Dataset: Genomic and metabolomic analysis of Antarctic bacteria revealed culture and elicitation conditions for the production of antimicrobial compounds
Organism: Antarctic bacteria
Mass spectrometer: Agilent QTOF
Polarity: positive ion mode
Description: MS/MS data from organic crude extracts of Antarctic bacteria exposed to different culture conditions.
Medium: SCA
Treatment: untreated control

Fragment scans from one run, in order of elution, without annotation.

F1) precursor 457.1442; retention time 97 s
62.9787 297; 69.0309 644; 83.0888 481; 120.0554 968; 120.0778 1000; 138.0948 806; 155.0845 328; 171.0913 287; 171.1453 470; 175.1493 570; 188.1062 273; 200.0642 114; 232.0962 338; 245.0897 209; 302.0727 216; 326.2712 105; 327.0397 73; 396.2668 275; 411.1562 226; 414.1836 146; 427.3207 391; 441.3025 427

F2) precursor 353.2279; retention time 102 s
109.0622 159; 171.1112 35; 195.0895 237; 196.1031 62; 196.1254 18; 215.0830 44; 226.7379 45; 233.1509 37; 236.1219 94; 253.1221 41; 267.0055 42; 284.2189 84; 298.1547 60; 308.1222 57; 335.1745 65; 335.1996 81; 336.2013 139; 336.2602 178; 353.2305 1000

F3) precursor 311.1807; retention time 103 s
57.0671 116; 71.0852 41; 72.0762 92; 120.0846 51; 168.1429 197; 196.1238 36; 197.8709 35; 243.9693 21; 248.0920 24; 251.0786 54; 296.1940 48; 296.3263 116; 297.3292 184; 302.7822 47; 311.1772 1000

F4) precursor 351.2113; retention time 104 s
62.0623 41; 85.0644 25; 101.0575 68; 102.0609 137; 150.1004 117; 207.1556 10; 212.1521 32; 265.1334 120; 283.0779 53; 308.0282 114; 315.1808 56; 321.1259 50; 333.1946 30; 335.2257 87; 351.2112 1000

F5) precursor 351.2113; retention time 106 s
83.0841 15; 151.0722 5; 200.1989 7; 211.0822 17; 239.1287 10; 275.0840 9; 275.1432 13; 280.1272 7; 280.2341 7; 289.1328 13; 290.0633 8; 293.1035 8; 294.1632 10; 309.1045 13; 325.1439 8; 333.2017 21; 334.2029 11; 351.2133 1000

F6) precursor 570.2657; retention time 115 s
195.0368 13; 242.2816 11; 299.1002 5; 381.1626 7; 399.1503 20; 408.1491 5; 520.2818 10; 561.5026 6; 567.7074 9; 570.2704 1000

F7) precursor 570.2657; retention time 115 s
181.0794 23; 195.0628 50; 199.0850 40; 257.2674 142; 263.1113 40; 281.0917 148; 299.1132 33; 312.1320 26; 341.1997 78; 371.1768 64; 379.2074 52; 384.1935 104; 400.1360 91; 400.1606 49; 428.1774 37; 443.1962 46; 468.2477 29; 526.9419 36; 542.2678 38; 543.2682 102; 544.2698 47; 570.2717 1000

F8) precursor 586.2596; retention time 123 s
269.0510 6; 286.1475 7; 340.2664 10; 368.1429 8; 383.1979 7; 394.1661 7; 451.0207 8; 456.1200 8; 470.1455 12; 541.2482 9; 560.3326 14; 586.2634 1000

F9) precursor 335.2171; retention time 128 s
71.0843 10; 86.0981 8; 308.0896 5; 318.1728 14; 335.2174 1000

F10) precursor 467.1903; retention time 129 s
213.1840 884; 269.1682 1000; 272.1107 698; 352.1808 777; 449.4272 551

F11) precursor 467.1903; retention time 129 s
89.0570 175; 121.0645 146; 133.0836 203; 148.1215 185; 158.0658 31; 214.1873 97; 247.0482 62; 296.2839 62; 326.2846 152; 336.1198 66; 355.1131 33; 356.1172 69; 385.2783 124; 407.3725 137; 415.3036 60; 432.2955 69; 467.1870 1000

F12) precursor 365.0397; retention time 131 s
60.0611 750; 81.0499 1000; 120.1005 176; 175.1052 260; 202.1464 118; 233.1607 188; 245.1373 449; 267.1635 365; 325.2241 212; 328.3475 169; 340.0576 192; 349.3354 211

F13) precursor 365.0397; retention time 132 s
59.0654 372; 81.0521 1000; 82.0522 343; 96.1090 186; 148.0934 300; 151.0847 480; 175.1065 733; 175.1423 722; 203.1424 295; 226.1085 74; 228.2500 149; 249.1133 159; 298.3295 213; 328.3541 575; 330.3427 142; 333.2016 117; 338.7027 156; 339.0911 462; 347.1736 134

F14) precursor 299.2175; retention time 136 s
85.0973 22; 282.2762 1000; 283.2813 187; 299.2155 672

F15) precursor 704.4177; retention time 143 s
591.3295 13; 704.4226 1000

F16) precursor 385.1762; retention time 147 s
90.0679 31; 109.0651 42; 130.0507 33; 153.0976 33; 181.0981 47; 311.1614 23; 383.2995 14; 385.1779 1000

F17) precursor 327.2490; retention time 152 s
268.3180 306; 310.3434 1000; 325.4252 274

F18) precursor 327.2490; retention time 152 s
92.0921 331; 106.1037 235; 135.1169 352; 139.0758 515; 268.3156 234; 310.3291 1000; 312.3429 222

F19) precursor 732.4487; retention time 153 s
328.1500 6; 420.2451 7; 688.4528 10; 732.4551 1000

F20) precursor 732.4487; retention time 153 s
85.0967 50; 267.1606 23; 349.0199 26; 395.2184 31; 441.2352 39; 460.2822 32; 488.2591 22; 505.2885 28; 506.2794 120; 573.3513 55; 574.3583 45; 576.3342 21; 601.3451 46; 614.4037 28; 619.3723 366; 620.3659 120; 621.3712 29; 670.4186 46; 690.4247 34; 703.4335 25; 714.4382 25; 732.4530 1000

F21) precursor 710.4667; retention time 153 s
86.0978 70; 153.0639 61; 175.1329 67; 245.1830 42; 314.3114 51; 332.2149 289; 380.2662 68; 401.2414 109; 419.2476 484; 420.2587 45; 484.2717 63; 543.3347 41; 561.3729 82; 562.3503 71; 579.3696 233; 580.3758 67; 581.3826 52; 674.4463 58; 692.4631 147; 693.4542 139; 694.4753 61; 710.4709 1000

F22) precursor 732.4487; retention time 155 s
408.2523 33; 413.1434 41; 506.2745 69; 512.1610 40; 579.4823 23; 728.4099 24; 729.8379 38; 732.4517 1000

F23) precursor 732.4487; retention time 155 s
59.0468 137; 115.0722 45; 175.1359 57; 241.1165 35; 242.2871 39; 316.2288 113; 319.0280 46; 420.2796 73; 476.2648 120; 523.4725 279; 524.4761 97; 551.4145 28; 587.2955 25; 619.3839 29; 643.9293 27; 665.3139 117; 719.7294 86; 732.4512 1000

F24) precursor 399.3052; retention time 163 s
70.0644 551; 93.0682 168; 116.0732 552; 122.1025 465; 192.0695 603; 217.1001 677; 222.1140 299; 283.2672 229; 355.2330 295; 382.3499 526; 399.3012 1000

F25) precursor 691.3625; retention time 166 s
103.0780 16; 132.1110 13; 215.1360 14; 254.1325 26; 372.3244 13; 375.1862 9; 397.2384 19; 477.2251 12; 550.4894 23; 589.3796 26; 647.3674 26; 649.2728 14; 661.4247 13; 689.8608 11; 691.3671 1000

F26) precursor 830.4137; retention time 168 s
211.0693 30; 257.9991 11; 263.1564 13; 272.1905 11; 336.2014 9; 403.2653 17; 523.4677 18; 555.4385 9; 594.2424 25; 596.2348 13; 612.2462 40; 613.2654 21; 615.9637 12; 626.2193 16; 738.3074 10; 768.3038 11; 777.3503 11; 795.3260 10; 797.1225 20; 816.0154 30; 822.1135 19; 830.4177 1000

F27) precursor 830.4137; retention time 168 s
97.0625 49; 125.0977 64; 137.0572 55; 167.0863 24; 212.0722 46; 219.1713 34; 242.2805 41; 252.0552 55; 270.0953 31; 271.0735 28; 293.2118 24; 477.3302 31; 594.2419 48; 612.2482 93; 617.0970 23; 670.3758 51; 693.5812 114; 702.1378 25; 723.2979 37; 760.3545 27; 814.4883 26; 830.4174 1000

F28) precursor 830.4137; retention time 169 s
59.0492 137; 69.0672 168; 149.0980 211; 150.0713 118; 163.1100 144; 183.0542 148; 193.0626 131; 205.1515 125; 218.1126 150; 219.1739 401; 233.1474 183; 252.0596 200; 276.0804 197; 538.1782 122; 594.2411 148; 612.2491 1000; 613.2474 423; 613.2791 403; 730.3192 145; 776.3623 139; 809.9240 175; 830.4139 738

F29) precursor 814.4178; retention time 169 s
174.1267 61; 181.1541 46; 215.1415 100; 221.1152 41; 399.2692 66; 485.3192 132; 489.4434 116; 512.2627 21; 557.3051 152; 566.2010 63; 620.3274 21; 667.2969 55; 698.5617 106; 712.3154 33; 714.2150 188; 752.3912 59; 758.2260 26; 770.3931 71; 798.4711 118; 799.4665 44; 809.0661 23; 814.4207 1000

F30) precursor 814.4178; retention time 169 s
131.0328 168; 138.0779 88; 161.1027 177; 184.0697 57; 217.1227 125; 231.2045 58; 235.1678 73; 251.1204 106; 357.2215 72; 381.0356 62; 389.2864 63; 429.3379 82; 563.5116 68; 575.3773 58; 618.2578 71; 645.8116 57; 700.2698 85; 751.3770 141; 779.4529 105; 781.4039 71; 786.2485 66; 814.4197 1000

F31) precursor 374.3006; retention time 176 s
83.0844 101; 251.1744 22; 252.1829 23; 374.3029 1000

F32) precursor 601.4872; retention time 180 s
186.1264 16; 248.1475 10; 269.9196 8; 345.2424 22; 346.2448 24; 373.2799 25; 538.4103 7; 571.6600 8; 601.4905 1000

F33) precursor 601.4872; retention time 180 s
230.0896 16; 250.1771 29; 277.1711 18; 286.1562 25; 334.1708 5; 336.2151 7; 345.2470 37; 373.2807 28; 465.2528 16; 545.7685 5; 601.4901 1000

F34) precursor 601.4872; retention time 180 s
64.9791 27; 85.1009 51; 137.0733 22; 141.0695 37; 230.0950 30; 231.0929 35; 256.2585 25; 274.2774 19; 305.9943 43; 345.2487 792; 345.3944 20; 346.2516 327; 347.2543 67; 371.3043 16; 373.2809 688; 374.2819 286; 375.2798 21; 459.2306 21; 480.3327 20; 555.4001 17; 556.1890 54; 601.4872 1000

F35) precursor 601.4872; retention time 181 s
177.1652 7; 226.9596 21; 251.1790 11; 329.0826 15; 345.2401 11; 373.2743 19; 373.2953 17; 447.9121 14; 461.2792 7; 465.2235 23; 466.2517 13; 535.1896 8; 553.2257 9; 601.4917 1000

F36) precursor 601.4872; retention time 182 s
227.1149 30; 345.2601 39; 346.0051 6; 373.2912 42; 541.4150 9; 572.6935 6; 597.4062 14; 597.6489 9; 597.7277 16; 597.8207 8; 598.8356 6; 599.9531 17; 601.4933 1000

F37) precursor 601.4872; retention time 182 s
102.0882 74; 269.3003 68; 291.1217 69; 291.1409 54; 329.2338 88; 340.1878 66; 343.3858 37; 345.2471 851; 346.2559 204; 373.2815 1000; 374.2515 25; 374.2826 335; 375.2789 269; 422.3600 69; 485.2646 38; 503.4533 35; 529.1519 64; 532.2360 81; 557.5048 208; 558.3940 49; 601.4899 975

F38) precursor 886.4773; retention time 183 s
149.9569 9; 175.1276 7; 183.9340 7; 220.0928 7; 231.1298 15; 261.1748 12; 612.2620 6; 752.9138 6; 830.4247 23; 831.4291 11; 831.5771 8; 832.4249 8; 855.3868 7; 873.0023 7; 886.4844 1000

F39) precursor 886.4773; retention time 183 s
59.0580 18; 88.0459 10; 219.1788 9; 440.9439 16; 499.1352 7; 547.9445 18; 556.1746 6; 556.1985 7; 612.2545 44; 613.2734 13; 650.2580 6; 668.3251 7; 711.5288 7; 818.4128 5; 830.4149 79; 831.4265 23; 831.4678 9; 832.3950 6; 833.4129 7; 842.5076 10; 880.9484 6; 886.4799 1000

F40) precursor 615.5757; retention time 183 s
57.0688 23; 261.1579 20; 310.2431 27; 361.2394 8; 447.3204 11; 505.6136 12; 581.4736 9; 609.4423 6; 615.5784 1000

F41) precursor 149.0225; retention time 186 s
65.0456 432; 121.0296 1000; 122.0367 78

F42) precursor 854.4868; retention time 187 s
175.1323 204; 219.1836 51; 379.7738 129; 475.2183 85; 490.0066 57; 620.3900 52; 684.2665 32; 740.4033 47; 798.4241 74; 836.9645 155; 852.2549 80; 852.6182 46; 854.4959 1000

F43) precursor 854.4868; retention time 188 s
159.1464 42; 174.9399 122; 175.1412 141; 196.1024 91; 219.1714 121; 250.1939 128; 286.8622 347; 354.3377 101; 428.8086 42; 530.1143 57; 534.3596 212; 540.9286 81; 582.3406 95; 604.4064 55; 636.2966 52; 640.4445 40; 672.4968 148; 717.5870 53; 783.1639 54; 798.4456 113; 838.5205 53; 854.4873 1000

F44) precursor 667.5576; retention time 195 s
89.0601 20; 179.1218 21; 185.1310 6; 203.1363 33; 290.1602 11; 342.2592 7; 355.3357 9; 411.3159 6; 439.3553 24; 457.3491 14; 458.3493 9; 476.3579 11; 486.9114 5; 495.3172 7; 606.2965 6; 649.5417 12; 659.4656 7; 665.8091 7; 667.5614 1000

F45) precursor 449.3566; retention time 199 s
87.0466 52; 89.0582 119; 292.2596 62; 446.6548 9; 449.3576 1000

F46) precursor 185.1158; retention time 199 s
69.0707 1000; 88.0801 302; 139.1092 330; 140.1102 426; 143.0808 289

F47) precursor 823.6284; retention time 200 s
169.9949 6; 346.0308 5; 819.5152 8; 823.6339 1000

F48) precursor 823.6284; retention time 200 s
140.0692 10; 211.2469 11; 227.1983 24; 237.1619 6; 549.3799 11; 819.5595 5; 823.6344 1000

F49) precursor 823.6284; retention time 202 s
354.3314 6; 425.6572 18; 490.3125 5; 821.8849 5; 823.6323 1000

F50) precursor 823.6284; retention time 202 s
281.1458 5; 377.9380 40; 505.3859 12; 549.3522 15; 552.9907 5; 618.2491 11; 634.5443 13; 670.4458 15; 817.6334 6; 818.5968 7; 823.6303 1000

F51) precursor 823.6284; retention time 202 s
69.0687 33; 95.0839 16; 99.1137 20; 281.1514 16; 315.1701 15; 337.9948 21; 505.3642 11; 506.3694 25; 549.3636 25; 551.3729 10; 555.7090 14; 570.3127 12; 638.3901 20; 657.5078 10; 714.4141 13; 735.5869 24; 736.5894 20; 783.2713 11; 820.7234 14; 820.8224 18; 821.6176 11; 823.6333 1000

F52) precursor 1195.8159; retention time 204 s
564.2234 82; 671.5283 22; 675.3394 23; 676.3474 117; 729.2792 22; 730.2953 35; 730.8010 44; 731.2971 55; 731.4314 51; 732.4190 22; 786.3709 18; 788.5165 35; 789.4677 23; 842.4210 38; 898.4525 38; 900.5833 28; 953.5502 29; 954.5845 28; 1170.5800 21; 1178.3541 39; 1192.2816 25; 1195.8187 1000

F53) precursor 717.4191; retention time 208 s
101.1002 36; 136.9642 28; 216.9401 39; 268.1728 24; 393.3085 29; 406.3732 22; 441.2199 21; 454.2206 24; 489.3517 60; 492.5048 30; 497.2703 133; 515.8811 58; 609.4100 33; 677.4536 97; 690.1470 48; 700.6750 15; 713.1205 17; 713.2868 10; 714.3788 9; 717.4203 1000

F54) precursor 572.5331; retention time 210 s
164.1449 23; 313.7484 22; 319.2291 43; 327.3303 28; 531.3976 12; 569.0919 8; 572.5345 1000

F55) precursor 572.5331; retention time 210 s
86.1053 31; 195.1243 7; 206.2033 6; 215.1348 13; 230.1358 26; 240.2331 33; 283.2618 28; 296.2910 11; 299.1547 19; 301.0997 18; 310.3095 18; 316.2946 6; 354.9645 10; 377.3252 6; 396.3533 19; 428.7798 20; 474.9990 10; 572.5351 1000

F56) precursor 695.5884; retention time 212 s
132.0797 16; 185.1336 14; 203.1397 12; 229.1143 10; 319.2077 29; 342.7759 9; 403.3483 21; 439.3336 13; 439.3603 16; 440.3648 11; 457.3604 14; 527.1013 11; 623.3146 5; 653.5330 6; 695.5926 1000

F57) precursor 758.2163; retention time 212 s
73.0433 27; 122.0493 18; 149.0628 38; 221.0798 37; 266.9905 29; 281.0484 131; 282.0500 29; 306.2420 36; 334.7597 20; 335.2685 25; 339.0327 24; 341.0188 36; 355.0694 74; 356.0663 20; 371.0995 21; 429.0878 93; 430.0802 26; 438.0162 18; 503.1106 111; 504.1092 38; 505.1044 27; 758.2206 1000

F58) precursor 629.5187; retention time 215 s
55.0550 30; 83.0844 27; 155.1069 23; 373.2819 1000; 374.2841 291; 374.4297 22; 375.2827 62; 585.5223 23; 629.5231 661

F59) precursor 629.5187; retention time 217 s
89.0568 8; 373.2830 19; 374.2954 9; 616.2396 14; 629.5222 1000

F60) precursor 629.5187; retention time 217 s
175.1313 6; 227.0679 23; 373.2828 68; 374.2758 25; 374.2974 14; 377.3053 14; 585.5155 10; 629.5231 1000

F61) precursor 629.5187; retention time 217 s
79.0532 23; 95.0834 21; 373.2807 1000; 374.2829 270; 375.2880 52; 629.5189 800

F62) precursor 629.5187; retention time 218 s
57.0681 14; 285.0841 15; 374.2791 8; 629.5204 1000

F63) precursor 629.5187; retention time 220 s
59.0473 6; 234.1822 18; 336.2617 9; 373.2757 42; 373.9606 5; 418.3472 7; 586.1685 12; 626.9537 6; 627.0490 6; 627.1096 5; 627.1875 9; 629.5217 1000
